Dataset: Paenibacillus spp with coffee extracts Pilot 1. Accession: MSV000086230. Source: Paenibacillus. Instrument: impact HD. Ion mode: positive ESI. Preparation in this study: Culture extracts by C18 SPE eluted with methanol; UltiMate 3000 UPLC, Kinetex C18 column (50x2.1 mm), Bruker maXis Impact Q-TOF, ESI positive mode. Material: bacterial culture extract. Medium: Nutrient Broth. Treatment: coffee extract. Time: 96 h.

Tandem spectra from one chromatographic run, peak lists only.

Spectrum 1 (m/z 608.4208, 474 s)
(64.9322; 20)
(104.9568; 80)
(166.9843; 16)
(172.9562; 25)
(175.0067; 18)
(180.9360; 18)
(184.8634; 33)
(186.9696; 81)
(228.9638; 35)
(254.9684; 17)
(268.9811; 21)
(605.4153; 21)
(608.4214; 999)

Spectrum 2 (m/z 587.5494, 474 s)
(90.9368; 25)
(104.9571; 60)
(166.9806; 26)
(172.9553; 22)
(175.0084; 24)
(176.0380; 33)
(176.9879; 17)
(184.8657; 56)
(186.9712; 86)
(209.9192; 15)
(240.9484; 36)
(254.9619; 29)
(263.1142; 18)
(268.9812; 15)
(474.3076; 36)
(519.2153; 15)
(519.2587; 201)
(520.2621; 95)
(585.4543; 85)
(585.5375; 20)
(587.5488; 999)

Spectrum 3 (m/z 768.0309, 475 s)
(186.9717; 62)
(519.2587; 62)
(525.3474; 46)
(685.4362; 544)
(686.4375; 183)
(753.0182; 430)
(753.2660; 554)
(753.5192; 411)
(753.7692; 264)
(754.0187; 59)
(754.2740; 66)
(764.0231; 50)
(764.2771; 282)
(764.5289; 442)
(764.7759; 439)
(765.0294; 102)
(765.1188; 80)
(765.1580; 89)
(765.2894; 95)
(765.5202; 90)
(766.1569; 81)
(768.0300; 999)

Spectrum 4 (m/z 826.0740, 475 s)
(686.4436; 70)
(753.0212; 71)
(753.2670; 92)
(764.5327; 69)
(767.5278; 101)
(767.7825; 73)
(768.0331; 74)
(778.7824; 67)
(811.0598; 394)
(811.3143; 399)
(811.5624; 511)
(811.8142; 311)
(812.0701; 225)
(812.3098; 94)
(822.0659; 133)
(822.3161; 353)
(822.5677; 512)
(822.8154; 440)
(823.0657; 386)
(823.3197; 183)
(823.5604; 150)
(826.0771; 999)

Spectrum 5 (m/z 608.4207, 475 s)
(64.9333; 31)
(104.9564; 106)
(166.9815; 35)
(172.9562; 24)
(176.0414; 32)
(184.8618; 52)
(186.9718; 130)
(228.9631; 44)
(266.8775; 27)
(268.9820; 36)
(605.5456; 35)
(608.4205; 999)

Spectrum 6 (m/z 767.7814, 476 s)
(186.9707; 47)
(268.9830; 50)
(438.2866; 55)
(467.3028; 49)
(685.4377; 497)
(686.4420; 222)
(687.4421; 49)
(753.0211; 348)
(753.2720; 420)
(753.5226; 401)
(753.7750; 207)
(754.0232; 65)
(764.0179; 140)
(764.2771; 431)
(764.5279; 465)
(764.7766; 342)
(765.0291; 114)
(765.1515; 50)
(765.2776; 98)
(765.5244; 65)
(765.7084; 52)
(767.7806; 999)

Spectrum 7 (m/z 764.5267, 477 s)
(102.0927; 118)
(186.9722; 108)
(228.9631; 132)
(254.9655; 93)
(268.9834; 110)
(377.2337; 69)
(467.3035; 121)
(474.3111; 79)
(519.2566; 113)
(554.3676; 133)
(612.9124; 69)
(670.4544; 105)
(685.4358; 999)
(686.4443; 407)
(735.0947; 69)
(747.5112; 77)
(753.0209; 191)
(753.2684; 249)
(753.5118; 108)
(753.7681; 70)
(761.4434; 123)
(764.5293; 980)

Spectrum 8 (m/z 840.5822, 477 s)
(753.2679; 231)
(796.5463; 595)
(796.8022; 833)
(797.0526; 830)
(797.3040; 500)
(797.5561; 219)
(801.0471; 214)
(822.0670; 220)
(822.3173; 364)
(822.5660; 403)
(822.8134; 358)
(825.5753; 421)
(825.8231; 504)
(826.0737; 616)
(826.3239; 403)
(826.8282; 238)
(836.8367; 472)
(837.0778; 628)
(837.3302; 718)
(837.5806; 488)
(837.8231; 405)
(840.5848; 999)

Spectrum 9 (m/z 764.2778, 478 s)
(186.9706; 199)
(268.9833; 103)
(380.2390; 56)
(409.2605; 78)
(415.9305; 128)
(435.2729; 78)
(438.7848; 55)
(496.3283; 85)
(519.2620; 67)
(525.3483; 65)
(612.4113; 80)
(612.9210; 83)
(685.4377; 999)
(686.4426; 318)
(687.4452; 80)
(753.0168; 129)
(753.2708; 119)
(753.5223; 164)
(753.7745; 64)
(761.9077; 57)
(762.3221; 60)
(764.2745; 693)

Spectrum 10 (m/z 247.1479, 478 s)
(107.0249; 126)
(124.0542; 999)
(125.0571; 51)
(148.0570; 295)
(165.0859; 93)
(184.8617; 62)

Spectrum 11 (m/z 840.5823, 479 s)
(753.2703; 187)
(753.5214; 210)
(796.5523; 404)
(796.8013; 696)
(797.0527; 602)
(797.3027; 450)
(811.3131; 173)
(822.0695; 285)
(822.3165; 374)
(822.5640; 237)
(822.8171; 345)
(825.5682; 254)
(825.8199; 503)
(826.0756; 653)
(826.3267; 326)
(826.5685; 202)
(836.8274; 270)
(837.0786; 421)
(837.3276; 587)
(837.5753; 435)
(837.8301; 183)
(840.5833; 999)

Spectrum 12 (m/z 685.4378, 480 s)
(104.9560; 7)
(172.9537; 6)
(184.8643; 5)
(186.9704; 15)
(268.9831; 6)
(519.2567; 27)
(520.2590; 7)
(685.4370; 999)

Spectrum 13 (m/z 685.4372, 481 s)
(186.9694; 9)
(268.9777; 8)
(519.2585; 28)
(520.2573; 10)
(685.4365; 999)

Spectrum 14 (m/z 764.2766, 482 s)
(101.0352; 73)
(102.0925; 83)
(104.9566; 96)
(186.9722; 114)
(254.9655; 91)
(396.9140; 93)
(415.9242; 75)
(513.3377; 70)
(519.2526; 76)
(554.8685; 81)
(583.8893; 69)
(612.4047; 74)
(612.9210; 106)
(685.4386; 999)
(686.4393; 441)
(699.4891; 85)
(753.0169; 227)
(753.2686; 248)
(753.5228; 197)
(753.7639; 73)
(760.5104; 72)
(764.2734; 977)

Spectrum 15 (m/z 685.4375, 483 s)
(104.9564; 9)
(186.9703; 12)
(268.9802; 7)
(519.2585; 22)
(520.2614; 8)
(685.4366; 999)

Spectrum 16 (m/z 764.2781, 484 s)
(102.0919; 159)
(104.9557; 96)
(186.9701; 96)
(254.9631; 136)
(416.2627; 68)
(496.3299; 85)
(519.2540; 132)
(525.3447; 102)
(554.8793; 75)
(612.4130; 76)
(612.9139; 114)
(685.4382; 941)
(686.4423; 459)
(687.4471; 94)
(735.3165; 75)
(737.5060; 75)
(747.7054; 77)
(753.0193; 167)
(753.2650; 280)
(753.5184; 247)
(753.7750; 101)
(764.2751; 999)

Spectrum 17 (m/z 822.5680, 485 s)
(158.1261; 262)
(685.4394; 422)
(753.0282; 200)
(753.2776; 342)
(753.5210; 251)
(753.7733; 192)
(767.7755; 278)
(778.7798; 258)
(779.0366; 264)
(779.2917; 177)
(782.2847; 166)
(782.5397; 170)
(800.8045; 176)
(801.0453; 237)
(804.3054; 171)
(804.5530; 185)
(811.0588; 275)
(811.3145; 361)
(811.5645; 448)
(811.8173; 255)
(820.7440; 192)
(822.5641; 999)

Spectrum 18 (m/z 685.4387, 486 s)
(104.9565; 7)
(186.9711; 15)
(519.2589; 23)
(520.2607; 7)
(683.4278; 6)
(685.4388; 999)

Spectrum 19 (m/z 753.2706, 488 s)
(409.2556; 16)
(438.2900; 14)
(467.3084; 18)
(473.9753; 15)
(493.3237; 16)
(519.2527; 23)
(525.3476; 21)
(554.3747; 26)
(583.3921; 14)
(612.4135; 19)
(641.9422; 15)
(685.4418; 80)
(686.4437; 62)
(699.4733; 18)
(735.2982; 14)
(738.5104; 27)
(738.7610; 40)
(739.0108; 42)
(739.1086; 17)
(739.2615; 20)
(750.5068; 26)
(753.2709; 999)

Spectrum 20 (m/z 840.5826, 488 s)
(753.2765; 263)
(753.5136; 182)
(796.5496; 400)
(796.8066; 518)
(797.0533; 561)
(797.3035; 364)
(800.7985; 199)
(822.0624; 226)
(822.3263; 226)
(822.5713; 401)
(822.8187; 249)
(823.3117; 176)
(825.5732; 314)
(825.8201; 473)
(826.0734; 551)
(826.3248; 465)
(826.5740; 339)
(836.8287; 317)
(837.0795; 678)
(837.3271; 628)
(837.5780; 535)
(840.5882; 999)

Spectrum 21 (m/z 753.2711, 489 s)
(88.0738; 20)
(380.2393; 18)
(409.2592; 22)
(415.9318; 20)
(435.2769; 24)
(438.2848; 20)
(455.2940; 19)
(473.9739; 20)
(474.3221; 16)
(496.3324; 19)
(519.2589; 21)
(525.3463; 21)
(554.3749; 27)
(583.3904; 23)
(612.4124; 23)
(670.4467; 18)
(685.4385; 103)
(686.4440; 63)
(738.5096; 39)
(738.7531; 28)
(739.0031; 25)
(753.2697; 999)

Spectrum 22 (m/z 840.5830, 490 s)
(753.2666; 238)
(753.5197; 183)
(796.5539; 278)
(796.8007; 587)
(797.0523; 612)
(797.3059; 349)
(800.8010; 192)
(811.5590; 178)
(822.3152; 260)
(822.5757; 225)
(822.8221; 304)
(825.5704; 468)
(825.8218; 399)
(826.0714; 495)
(826.3205; 371)
(826.5756; 232)
(836.8292; 301)
(837.0761; 569)
(837.3280; 560)
(837.5763; 539)
(837.8276; 248)
(840.5814; 999)

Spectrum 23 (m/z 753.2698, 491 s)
(88.0730; 33)
(409.2586; 16)
(415.9336; 16)
(435.2823; 18)
(438.2816; 25)
(467.3019; 26)
(473.9724; 16)
(496.3293; 23)
(519.2575; 17)
(554.3700; 30)
(583.3896; 23)
(641.4424; 32)
(685.4376; 209)
(686.4407; 125)
(687.4454; 27)
(738.5137; 17)
(738.7625; 26)
(739.0060; 21)
(739.2599; 17)
(750.0977; 21)
(750.7185; 17)
(753.2681; 999)

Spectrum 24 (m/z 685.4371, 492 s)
(685.4366; 999)

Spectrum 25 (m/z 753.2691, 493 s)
(88.0725; 43)
(380.2411; 24)
(409.2580; 21)
(416.2643; 17)
(438.2759; 18)
(467.3036; 19)
(473.9748; 17)
(512.6722; 17)
(554.3697; 27)
(670.4453; 24)
(670.9529; 20)
(685.4370; 619)
(686.4405; 291)
(687.4429; 68)
(728.4956; 19)
(738.5060; 26)
(738.7554; 43)
(739.0076; 25)
(739.2647; 24)
(750.3134; 18)
(750.7013; 20)
(753.2678; 999)

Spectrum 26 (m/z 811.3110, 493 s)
(641.4344; 36)
(699.4728; 35)
(753.0159; 58)
(753.2695; 91)
(753.5191; 73)
(753.7722; 50)
(764.2739; 60)
(764.5275; 53)
(764.7720; 33)
(765.0323; 34)
(767.5310; 88)
(767.7789; 172)
(768.0295; 144)
(768.2814; 85)
(768.5333; 66)
(789.7903; 35)
(796.5470; 95)
(796.7916; 87)
(797.0521; 83)
(797.2997; 74)
(797.5451; 34)
(811.3115; 999)

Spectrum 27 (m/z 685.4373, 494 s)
(685.4366; 999)

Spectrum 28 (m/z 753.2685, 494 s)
(88.0725; 48)
(416.2619; 20)
(435.2762; 27)
(438.2823; 22)
(473.9739; 21)
(493.3280; 19)
(493.6514; 18)
(496.3239; 21)
(554.3656; 27)
(583.3827; 19)
(641.4341; 28)
(670.4515; 21)
(685.4363; 739)
(686.4417; 415)
(687.4441; 79)
(688.4437; 21)
(734.9049; 24)
(738.5059; 26)
(738.7580; 21)
(739.5015; 19)
(750.7126; 20)
(753.2700; 999)

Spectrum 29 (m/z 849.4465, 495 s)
(104.9564; 48)
(186.9715; 26)
(685.4368; 999)
(686.4398; 503)
(687.4448; 132)
(688.4460; 28)
(811.0616; 90)
(811.3091; 98)
(811.5612; 127)
(811.8147; 83)
(812.0634; 50)
(812.3095; 26)
(825.5759; 35)
(825.8238; 75)
(826.0673; 54)
(826.3203; 23)
(826.5734; 24)
(847.5840; 30)
(847.8325; 47)

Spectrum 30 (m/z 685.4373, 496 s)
(685.4371; 999)

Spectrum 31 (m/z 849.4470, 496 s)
(104.9561; 35)
(186.9717; 32)
(685.4371; 999)
(686.4404; 439)
(687.4412; 123)
(811.0634; 44)
(811.3112; 95)
(811.5613; 82)
(811.8098; 73)
(812.0613; 31)
(812.3182; 24)
(825.8243; 26)
(826.0702; 34)
(826.3291; 24)
(847.5804; 32)
(847.8332; 42)

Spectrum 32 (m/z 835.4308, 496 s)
(173.0511; 24)
(685.4374; 999)
(686.4413; 464)
(687.4410; 112)
(688.4456; 24)
(753.2716; 26)
(753.5208; 30)
(767.7789; 24)
(789.7843; 25)
(796.5511; 30)
(796.7975; 43)
(797.0526; 36)
(797.3021; 27)
(811.0569; 33)
(811.3108; 74)
(811.5627; 97)
(811.8134; 65)
(812.0675; 30)
(815.5615; 29)
(833.0762; 25)
(833.3336; 24)
(833.5735; 48)

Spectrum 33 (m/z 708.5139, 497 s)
(104.9559; 42)
(175.0092; 34)
(186.9711; 43)
(196.9704; 23)
(214.9436; 26)
(226.8550; 25)
(228.9638; 36)
(254.9612; 23)
(268.9867; 31)
(383.1466; 27)
(439.1961; 180)
(495.2601; 926)
(496.2657; 294)
(551.3273; 999)
(552.3281; 377)
(553.3344; 97)
(607.3884; 822)
(608.3920; 340)
(609.3965; 116)
(663.4514; 390)
(664.4565; 255)
(665.4536; 35)

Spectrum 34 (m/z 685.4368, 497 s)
(685.4362; 999)

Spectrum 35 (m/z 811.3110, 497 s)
(641.4279; 44)
(670.4570; 45)
(685.4332; 49)
(753.0174; 66)
(753.2703; 114)
(753.5223; 64)
(753.7679; 52)
(754.0139; 38)
(764.2794; 58)
(764.5235; 65)
(764.7753; 70)
(767.5233; 85)
(767.7769; 207)
(768.0280; 183)
(768.2786; 91)
(768.5288; 77)
(790.5467; 39)
(796.5464; 61)
(796.8018; 124)
(797.0470; 93)
(797.3067; 54)
(811.3116; 999)

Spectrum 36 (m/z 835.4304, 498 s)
(685.4365; 999)
(686.4395; 378)
(687.4409; 115)
(688.4479; 21)
(753.2703; 24)
(753.5197; 24)
(796.7966; 44)
(797.0450; 38)
(811.0613; 36)
(811.3104; 62)
(811.5616; 64)
(811.8141; 38)
(812.0607; 33)
(812.3122; 20)
(833.3150; 23)
(833.5673; 47)
(833.8219; 35)

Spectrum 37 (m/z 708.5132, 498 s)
(176.0407; 36)
(186.9695; 70)
(383.1331; 64)
(439.1970; 257)
(440.1989; 70)
(495.2604; 958)
(496.2643; 355)
(497.2702; 49)
(551.3251; 999)
(552.3272; 380)
(553.3306; 64)
(607.3894; 782)
(608.3924; 362)
(609.3910; 59)
(663.4541; 516)
(664.4574; 275)
(665.4609; 71)
(705.4247; 26)

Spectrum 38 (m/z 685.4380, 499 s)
(685.4373; 999)

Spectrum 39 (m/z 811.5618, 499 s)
(435.2791; 26)
(438.2831; 30)
(467.3019; 30)
(493.3226; 26)
(685.4301; 45)
(753.0151; 46)
(753.2709; 51)
(753.5231; 81)
(753.7680; 44)
(764.2725; 29)
(764.5220; 31)
(767.5283; 86)
(767.7787; 144)
(768.0334; 143)
(768.2816; 81)
(768.7718; 28)
(796.5535; 68)
(796.8008; 64)
(797.0539; 76)
(797.3026; 55)
(797.5529; 32)
(811.5623; 999)

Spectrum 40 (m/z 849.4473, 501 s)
(104.9556; 29)
(186.9717; 38)
(685.4368; 999)
(686.4398; 435)
(687.4427; 111)
(811.0659; 38)
(811.3136; 45)
(811.5628; 34)
(812.0562; 21)
(825.8226; 37)
(826.0756; 31)
(847.8352; 23)

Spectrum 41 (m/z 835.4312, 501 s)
(175.0093; 21)
(685.4378; 999)
(686.4401; 463)
(687.4439; 127)
(796.8047; 32)
(797.0549; 28)
(811.0654; 20)
(811.3080; 42)
(811.5630; 44)
(811.8162; 22)

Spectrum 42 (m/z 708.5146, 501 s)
(104.9589; 29)
(439.1956; 227)
(440.2049; 104)
(441.2028; 23)
(495.2610; 999)
(496.2678; 245)
(497.2821; 35)
(551.3250; 839)
(552.3315; 328)
(553.3367; 57)
(607.3919; 624)
(608.3934; 291)
(609.3917; 74)
(663.4538; 433)
(664.4570; 203)
(665.4573; 52)

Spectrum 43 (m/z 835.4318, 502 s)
(685.4375; 999)
(686.4403; 450)
(687.4445; 111)
(796.7974; 22)
(811.0552; 25)
(811.3109; 31)
(811.5595; 51)
(811.8049; 30)
(812.0575; 23)

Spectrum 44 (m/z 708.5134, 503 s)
(383.1395; 35)
(384.1328; 36)
(439.1963; 175)
(495.2626; 925)
(496.2673; 319)
(497.2656; 76)
(551.3266; 999)
(552.3279; 444)
(553.3354; 87)
(607.3893; 852)
(608.3896; 310)
(609.3964; 44)
(663.4550; 481)
(664.4549; 239)
(665.4540; 80)

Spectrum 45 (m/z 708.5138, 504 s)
(186.9669; 24)
(383.1312; 26)
(439.1978; 236)
(440.2039; 30)
(441.2025; 28)
(495.2628; 999)
(496.2678; 302)
(497.2701; 51)
(551.3278; 969)
(552.3307; 320)
(553.3280; 76)
(607.3911; 849)
(608.3952; 295)
(609.3945; 113)
(663.4550; 424)
(664.4594; 300)
(665.4607; 98)

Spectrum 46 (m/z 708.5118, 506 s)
(383.1300; 28)
(439.1946; 143)
(440.2051; 41)
(495.2608; 922)
(496.2655; 317)
(497.2682; 86)
(519.2643; 30)
(551.3240; 999)
(552.3266; 396)
(553.3348; 64)
(607.3882; 722)
(608.3941; 334)
(609.3959; 60)
(663.4549; 422)
(664.4551; 244)
(665.4544; 33)
(705.3884; 26)

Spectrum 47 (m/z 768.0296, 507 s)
(102.0914; 51)
(685.4366; 999)
(686.4393; 393)
(687.4437; 96)
(688.4478; 22)
(753.0171; 40)
(753.2652; 69)
(753.5184; 50)
(753.7670; 34)
(754.0258; 21)
(764.2759; 24)
(764.5227; 41)
(764.7734; 28)
(768.0287; 120)

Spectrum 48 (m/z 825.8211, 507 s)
(474.3103; 66)
(612.4128; 54)
(685.4386; 223)
(686.4387; 527)
(687.4459; 151)
(753.2686; 72)
(753.5189; 59)
(768.0286; 67)
(782.5414; 51)
(811.0629; 229)
(811.3092; 360)
(811.5598; 292)
(811.8085; 237)
(812.0599; 136)
(812.3022; 57)
(822.0663; 166)
(822.3134; 450)
(822.5656; 315)
(822.8142; 350)
(823.0654; 231)
(823.3229; 127)
(825.8212; 999)

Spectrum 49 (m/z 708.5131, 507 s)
(186.9698; 25)
(383.1314; 53)
(439.1999; 185)
(440.2052; 91)
(495.2610; 842)
(496.2658; 214)
(497.2710; 43)
(551.3244; 999)
(552.3284; 384)
(553.3392; 53)
(607.3907; 624)
(608.3905; 354)
(609.3961; 50)
(663.4554; 425)
(664.4537; 217)
(665.4578; 45)
(666.4622; 24)

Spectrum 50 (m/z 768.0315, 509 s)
(102.0909; 53)
(685.4378; 999)
(686.4414; 384)
(687.4449; 113)
(753.0204; 62)
(753.2683; 124)
(753.5178; 76)
(753.7713; 48)
(754.0208; 26)
(764.2733; 60)
(764.5266; 77)
(764.7806; 58)
(765.0244; 24)
(765.3028; 22)
(768.0322; 223)

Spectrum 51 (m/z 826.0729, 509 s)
(685.4438; 98)
(686.4443; 247)
(687.4444; 65)
(753.2726; 56)
(753.5160; 75)
(753.7731; 58)
(768.0275; 70)
(782.2886; 81)
(782.5402; 78)
(811.0609; 190)
(811.3083; 387)
(811.5623; 433)
(811.8136; 328)
(812.0666; 220)
(822.0663; 87)
(822.3204; 302)
(822.5686; 412)
(822.8180; 412)
(823.0652; 223)
(823.3212; 128)
(823.5751; 68)
(826.0739; 999)

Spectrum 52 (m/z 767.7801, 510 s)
(102.0909; 73)
(438.2835; 26)
(473.9710; 22)
(641.4365; 24)
(685.4359; 999)
(686.4418; 422)
(687.4456; 98)
(753.0187; 127)
(753.2673; 219)
(753.5198; 237)
(753.7721; 122)
(754.0175; 37)
(764.0270; 67)
(764.2755; 186)
(764.5268; 193)
(764.7735; 161)
(765.0238; 66)
(765.2865; 30)
(765.5197; 21)
(767.7784; 565)

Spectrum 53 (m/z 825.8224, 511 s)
(685.4484; 75)
(686.4397; 88)
(753.5210; 68)
(767.7784; 98)
(768.2871; 68)
(778.7760; 71)
(782.2836; 85)
(782.5427; 87)
(782.7939; 70)
(811.0603; 223)
(811.3102; 401)
(811.5633; 400)
(811.8173; 202)
(812.0655; 160)
(812.3229; 88)
(822.0690; 206)
(822.3180; 515)
(822.5672; 537)
(822.8203; 401)
(823.0725; 206)
(823.3199; 95)
(825.8213; 999)

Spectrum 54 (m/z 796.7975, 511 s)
(753.0162; 537)
(753.2701; 843)
(753.5203; 965)
(753.7723; 504)
(754.0198; 250)
(754.2734; 98)
(764.0291; 90)
(767.7798; 85)
(778.7779; 137)
(779.0426; 122)
(782.0390; 91)
(782.2864; 92)
(793.0496; 111)
(793.1452; 117)
(793.2937; 172)
(793.5499; 319)
(793.7469; 85)
(793.7983; 167)
(794.0481; 116)
(794.5407; 99)
(794.7382; 101)
(796.8010; 999)

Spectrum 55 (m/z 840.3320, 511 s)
(686.4423; 436)
(687.4441; 265)
(753.0151; 135)
(796.5555; 224)
(796.8021; 409)
(797.0479; 289)
(797.2948; 279)
(801.0508; 142)
(822.3243; 154)
(822.5681; 267)
(822.8213; 148)
(825.5679; 201)
(825.8210; 372)
(826.0741; 436)
(826.3259; 383)
(826.5667; 151)
(836.8242; 298)
(837.0746; 543)
(837.3247; 437)
(837.5739; 425)
(837.8267; 287)
(840.3311; 999)

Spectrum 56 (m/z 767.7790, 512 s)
(102.0916; 118)
(467.3026; 39)
(474.3096; 33)
(512.6718; 34)
(685.4361; 999)
(686.4394; 456)
(687.4414; 153)
(728.5072; 39)
(753.0125; 210)
(753.2654; 311)
(753.5173; 307)
(753.7683; 196)
(754.0209; 90)
(764.0252; 77)
(764.2747; 322)
(764.5255; 348)
(764.7757; 200)
(765.0245; 70)
(765.1178; 50)
(765.2807; 55)
(765.5162; 47)
(767.7776; 939)

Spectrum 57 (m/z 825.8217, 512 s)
(685.4341; 71)
(686.4404; 72)
(767.7786; 61)
(768.2810; 79)
(778.7910; 62)
(779.0316; 86)
(782.2878; 93)
(782.5385; 66)
(811.0613; 262)
(811.3091; 402)
(811.5618; 402)
(811.8126; 292)
(812.0640; 132)
(812.3162; 87)
(822.0681; 217)
(822.3188; 440)
(822.5647; 506)
(822.8200; 326)
(823.0674; 221)
(823.3248; 125)
(823.5641; 86)
(825.8214; 999)

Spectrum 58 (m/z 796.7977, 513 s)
(753.0173; 552)
(753.2688; 950)
(753.5165; 806)
(753.7683; 683)
(754.0159; 245)
(754.2720; 149)
(778.7817; 96)
(779.0334; 144)
(779.2805; 82)
(779.5325; 96)
(781.5450; 85)
(782.0392; 110)
(782.2853; 107)
(793.0412; 80)
(793.1492; 88)
(793.2961; 331)
(793.5434; 416)
(793.7950; 191)
(794.0461; 132)
(794.3249; 85)
(794.5385; 88)
(796.7978; 999)

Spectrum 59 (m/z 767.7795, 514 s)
(102.0911; 79)
(685.4362; 915)
(686.4395; 498)
(687.4482; 106)
(699.4791; 34)
(753.0176; 208)
(753.2685; 397)
(753.5205; 331)
(753.7710; 172)
(754.0219; 75)
(754.2833; 30)
(764.0291; 88)
(764.1346; 31)
(764.2714; 296)
(764.3291; 46)
(764.5242; 281)
(764.7180; 39)
(764.7746; 210)
(765.0335; 135)
(765.2808; 54)
(765.5208; 52)
(767.7804; 999)

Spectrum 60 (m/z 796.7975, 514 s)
(753.0145; 513)
(753.2667; 999)
(753.5185; 682)
(753.7698; 563)
(754.0211; 285)
(754.2684; 108)
(764.5321; 89)
(767.5225; 92)
(778.7862; 222)
(779.0360; 148)
(781.5259; 93)
(782.0322; 79)
(782.2902; 122)
(782.5435; 120)
(793.0474; 111)
(793.1536; 90)
(793.2955; 310)
(793.5506; 375)
(793.8010; 271)
(794.0541; 83)
(794.1387; 106)
(796.8016; 956)

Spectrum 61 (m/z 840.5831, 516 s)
(687.4380; 153)
(796.5449; 165)
(796.8018; 216)
(797.0516; 406)
(800.8016; 134)
(801.0551; 164)
(811.3040; 138)
(822.0640; 133)
(822.3142; 202)
(822.5635; 188)
(822.8130; 139)
(825.5661; 310)
(825.8221; 424)
(826.0717; 443)
(826.3178; 276)
(826.5783; 130)
(836.8281; 238)
(837.0795; 530)
(837.3270; 607)
(837.5775; 674)
(837.8229; 236)
(840.5804; 999)

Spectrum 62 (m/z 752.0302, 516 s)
(88.0735; 234)
(409.2542; 104)
(435.2792; 94)
(438.2770; 103)
(454.9574; 100)
(467.3053; 102)
(467.8065; 98)
(473.9754; 104)
(496.3302; 124)
(525.3524; 124)
(525.8431; 116)
(554.3693; 102)
(583.8848; 107)
(612.4105; 175)
(641.4342; 100)
(670.4526; 120)
(685.4350; 999)
(686.4398; 531)
(687.4409; 94)
(728.4927; 115)
(737.5066; 103)
(750.5087; 97)

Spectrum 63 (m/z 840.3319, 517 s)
(686.4485; 199)
(687.4423; 230)
(753.2748; 225)
(753.5222; 263)
(796.5511; 185)
(796.7996; 295)
(797.0493; 377)
(811.3121; 177)
(822.8162; 174)
(825.5745; 226)
(825.8209; 451)
(826.0714; 452)
(826.3221; 370)
(826.5726; 198)
(836.5760; 251)
(836.8291; 617)
(837.0805; 612)
(837.3289; 664)
(837.5745; 691)
(837.8210; 316)
(838.0771; 212)
(840.3353; 999)
